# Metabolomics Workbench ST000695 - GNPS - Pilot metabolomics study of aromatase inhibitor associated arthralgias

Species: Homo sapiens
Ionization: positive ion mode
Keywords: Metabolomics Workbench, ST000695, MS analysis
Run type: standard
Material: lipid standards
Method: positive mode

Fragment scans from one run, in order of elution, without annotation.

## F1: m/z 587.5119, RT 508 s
≤ 25 %: 175.135 195.036 313.269 314.281 353.250 369.342 393.306 425.334 467.335 510.328 513.331 542.396 552.444 552.532 569.388 570.360 570.390 570.426 570.524 | > 25 %: 59.063 531.340 552.507

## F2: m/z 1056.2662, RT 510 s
≤ 25 %: 223.061 266.999 281.050 297.083 299.065 341.019 355.069 359.025 371.102 429.088 445.118 503.112 519.142 623.019 785.105 875.176 949.209 1039.283 | > 25 %: 1056.268

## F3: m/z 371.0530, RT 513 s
≤ 25 %: 129.055 159.012 184.857 208.898 232.982 250.950 250.994 268.265 268.948 293.002 310.998 311.202 325.327 329.007 353.049 353.069 355.063 | > 25 %: 59.063 116.968 195.036 371.054

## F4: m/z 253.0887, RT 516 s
≤ 25 %: 134.979 253.089 | > 25 %: 59.063 116.968 195.036

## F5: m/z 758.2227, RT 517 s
≤ 25 %: 147.065 149.045 207.032 221.084 266.999 281.051 295.102 299.061 326.966 341.018 355.070 359.028 415.036 429.088 503.107 741.193 755.790 | > 25 %: 758.220

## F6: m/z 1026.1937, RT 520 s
≤ 25 %: 221.084 281.051 355.076 415.043 475.004 534.968 594.946 608.998 668.954 683.001 728.926 742.976 816.995 831.044 1009.153 1009.185 | > 25 %: 905.065 993.134 1026.193

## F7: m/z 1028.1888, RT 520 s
≤ 25 %: 221.084 357.072 475.011 535.974 550.021 551.015 683.010 728.921 730.924 744.982 816.971 818.007 818.989 819.019 831.081 833.041 906.076 1011.164 1011.223 | > 25 %: 907.061 995.133 1028.193

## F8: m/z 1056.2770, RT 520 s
≤ 25 %: 266.997 281.051 297.083 341.018 355.070 371.101 429.088 445.119 503.106 519.137 | > 25 %: 1056.276

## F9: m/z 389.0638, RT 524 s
≤ 25 %: 116.968 371.054 389.065 | > 25 %: 195.036

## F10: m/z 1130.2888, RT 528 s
≤ 25 %: 266.999 281.051 297.084 341.019 355.070 371.102 429.089 445.121 503.109 519.141 1126.654 | > 25 %: 1130.297

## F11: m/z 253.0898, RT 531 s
≤ 25 %: 134.978 253.089 | > 25 %: 59.063 116.968 195.036

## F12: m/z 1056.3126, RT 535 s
≤ 25 %: 266.999 281.051 297.083 299.060 341.016 355.070 371.100 429.088 445.119 503.107 519.140 | > 25 %: 1056.305

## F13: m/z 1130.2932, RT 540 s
≤ 25 %: 281.051 297.082 341.018 355.070 371.102 429.089 445.120 503.106 519.138 | > 25 %: 1130.293

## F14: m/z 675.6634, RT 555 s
≤ 25 %: 658.639 675.664 | > 25 %: 360.352 640.626

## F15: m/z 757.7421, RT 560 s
≤ 25 %: 337.242 338.246 355.249 356.257 397.293 696.591 | > 25 %: 100.112 697.590 757.745

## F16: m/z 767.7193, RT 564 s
≤ 25 %: 207.035 266.999 268.002 282.054 285.010 297.083 298.086 299.065 430.093 446.121 503.114 519.132 582.548 685.438 705.615 750.632 | > 25 %: 223.064 281.051 341.020 355.069 356.074 360.352 371.102 372.102 429.091 445.122 640.627 682.629

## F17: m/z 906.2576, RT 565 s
≤ 25 %: 221.084 281.052 295.104 341.018 355.071 415.036 429.090 503.109 889.237 | > 25 %: 906.262

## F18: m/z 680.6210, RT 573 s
≤ 25 %: 369.349 495.264 551.330 607.392 662.680 | > 25 %: 663.450 680.619

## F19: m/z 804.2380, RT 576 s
≤ 25 %: 207.032 223.063 266.999 297.083 299.062 341.017 499.683 500.690 501.694 503.110 519.138 611.880 612.883 | > 25 %: 281.052 355.071 371.102 429.088 445.118 804.237

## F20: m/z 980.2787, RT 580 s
≤ 25 %: 207.031 221.084 281.051 295.102 299.062 341.016 355.069 359.029 369.121 415.036 429.088 503.106 963.248 977.126 | > 25 %: 980.274

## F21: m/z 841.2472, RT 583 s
≤ 25 %: 207.032 223.063 266.999 297.082 299.062 341.017 359.030 503.106 519.137 | > 25 %: 281.051 355.069 371.101 429.088 445.119 841.245

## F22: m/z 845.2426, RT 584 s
≤ 25 %: 223.063 281.050 283.049 297.081 341.018 343.016 344.011 355.070 356.071 357.066 358.066 359.067 371.099 372.099 373.099 374.099 375.095 429.088 430.086 431.085 432.083 433.079 445.117 446.120 447.115 448.115 505.108 | > 25 %: 845.239

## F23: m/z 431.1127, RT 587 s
≤ 25 %: 116.968 431.110 | > 25 %: 195.036 237.082

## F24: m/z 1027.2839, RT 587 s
≤ 25 %: 207.034 221.083 223.065 267.001 281.053 297.081 299.062 341.016 356.068 372.096 429.090 445.126 503.109 519.134 521.112 | > 25 %: 355.068 371.100 1027.285

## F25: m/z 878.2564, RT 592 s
≤ 25 %: 223.063 266.998 297.082 299.061 341.018 359.028 503.107 519.138 | > 25 %: 281.051 355.070 371.101 429.088 445.119 878.255

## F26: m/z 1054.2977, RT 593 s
≤ 25 %: 221.084 281.051 295.103 299.062 341.018 355.070 369.123 415.037 429.089 503.108 577.126 1037.269 1050.908 | > 25 %: 1054.295

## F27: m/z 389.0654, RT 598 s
≤ 25 %: 371.053 389.065 | > 25 %: 116.968 195.036

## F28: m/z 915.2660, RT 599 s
≤ 25 %: 223.064 266.999 281.051 297.083 299.062 341.017 359.028 503.105 519.139 | > 25 %: 355.070 371.101 429.088 445.120 915.263

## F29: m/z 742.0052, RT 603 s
≤ 25 %: 576.842 659.928 | > 25 %: 577.849 742.006

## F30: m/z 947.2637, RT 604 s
≤ 25 %: 223.066 267.004 281.049 282.050 283.051 297.083 299.067 341.016 342.018 343.019 356.069 357.067 371.100 372.104 373.097 429.075 429.094 430.088 431.095 445.114 446.116 447.118 503.114 504.106 505.105 579.135 | > 25 %: 355.070 947.265

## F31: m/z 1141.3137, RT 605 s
≤ 25 %: 223.062 266.998 281.051 282.049 283.047 297.079 341.018 342.020 343.013 355.070 356.069 357.067 358.069 371.101 372.101 373.100 374.097 429.086 430.088 431.084 432.087 445.119 446.117 447.121 448.116 519.126 520.138 | > 25 %: 1141.306

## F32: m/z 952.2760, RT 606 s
≤ 25 %: 223.063 266.998 281.051 297.082 299.061 341.017 359.027 503.106 519.136 | > 25 %: 355.069 371.101 429.087 445.119 952.273

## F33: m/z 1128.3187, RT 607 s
≤ 25 %: 207.032 221.084 281.051 295.103 299.061 341.017 355.070 369.121 415.036 429.088 503.107 577.124 651.141 1095.255 1111.288 1124.687 | > 25 %: 1128.311

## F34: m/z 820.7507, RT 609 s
≤ 25 %: 299.260 523.472 533.456 535.473 561.487 563.502 577.517 603.537 743.618 803.686 | > 25 %: 521.456 547.470 549.486 575.502

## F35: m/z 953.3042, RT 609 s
≤ 25 %: 221.085 223.064 266.999 282.053 297.083 299.063 342.019 357.067 359.029 373.100 430.089 431.088 446.122 447.118 503.106 504.108 519.136 | > 25 %: 281.052 341.018 355.070 356.071 371.101 372.102 429.088 445.120

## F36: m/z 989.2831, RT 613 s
≤ 25 %: 223.064 266.998 281.051 297.082 299.062 341.018 359.028 415.036 503.106 519.139 | > 25 %: 355.070 371.102 429.089 445.120 989.285

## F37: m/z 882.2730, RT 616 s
≤ 25 %: 576.802 577.807 578.814 579.822 580.831 581.833 582.844 608.854 609.866 610.868 611.879 612.890 613.882 | > 25 %: 882.269

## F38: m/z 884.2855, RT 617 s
≤ 25 %: 578.823 579.820 580.828 581.835 582.838 610.873 611.876 612.882 613.890 | > 25 %: 884.280

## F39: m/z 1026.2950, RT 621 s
≤ 25 %: 223.064 267.000 281.052 297.083 299.062 341.018 356.071 359.029 415.037 503.108 519.139 | > 25 %: 355.071 371.102 429.089 445.121 1026.295

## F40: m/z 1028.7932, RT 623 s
≤ 25 %: 223.063 266.999 281.051 282.051 283.049 297.082 299.067 341.017 342.018 343.016 355.070 356.070 357.068 358.069 371.101 372.102 373.099 374.099 429.088 430.089 431.086 432.087 445.119 446.120 447.118 448.118 503.108 | > 25 %: 1028.793

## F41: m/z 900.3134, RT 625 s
≤ 25 %: 594.852 596.855 597.865 610.877 611.877 612.886 613.892 | > 25 %: 595.853 900.311

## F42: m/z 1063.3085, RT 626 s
≤ 25 %: 223.064 266.999 281.051 297.082 299.062 341.017 356.071 359.028 372.101 415.036 503.107 519.138 | > 25 %: 355.070 371.101 429.089 445.120 1063.303

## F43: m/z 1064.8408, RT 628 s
≤ 25 %: 221.084 223.064 267.001 282.055 297.083 299.062 342.018 343.017 357.069 373.099 430.091 431.089 446.122 447.119 503.109 504.108 505.105 519.144 520.143 923.307 | > 25 %: 281.052 341.019 355.071 356.071 371.102 372.103 429.090 445.121

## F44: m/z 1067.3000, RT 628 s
≤ 25 %: 281.050 282.052 283.050 341.017 343.022 355.072 356.073 357.068 358.069 359.071 371.102 372.102 373.097 374.107 429.091 430.091 431.090 433.088 445.121 446.119 447.119 448.121 505.109 919.347 919.370 922.298 923.297 | > 25 %: 1067.306

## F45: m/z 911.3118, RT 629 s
≤ 25 %: 605.840 606.849 608.860 609.866 610.872 611.879 612.885 613.891 | > 25 %: 607.854 911.311

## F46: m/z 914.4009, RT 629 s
≤ 25 %: 608.862 613.894 | > 25 %: 609.868 610.875 611.880 612.887

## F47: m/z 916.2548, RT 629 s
≤ 25 %: 610.875 614.898 | > 25 %: 611.879 612.885 613.892

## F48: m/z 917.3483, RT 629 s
≤ 25 %: 610.898 614.899 914.399 | > 25 %: 611.881 612.885 613.891 917.345

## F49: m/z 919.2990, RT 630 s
≤ 25 %: 612.888 615.904 916.395 | > 25 %: 613.891 614.894

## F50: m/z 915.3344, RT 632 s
≤ 25 %: 609.867 613.892 | > 25 %: 610.874 611.880 612.886 915.333

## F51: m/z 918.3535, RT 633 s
≤ 25 %: 611.898 | > 25 %: 612.886 613.891 614.899 918.350
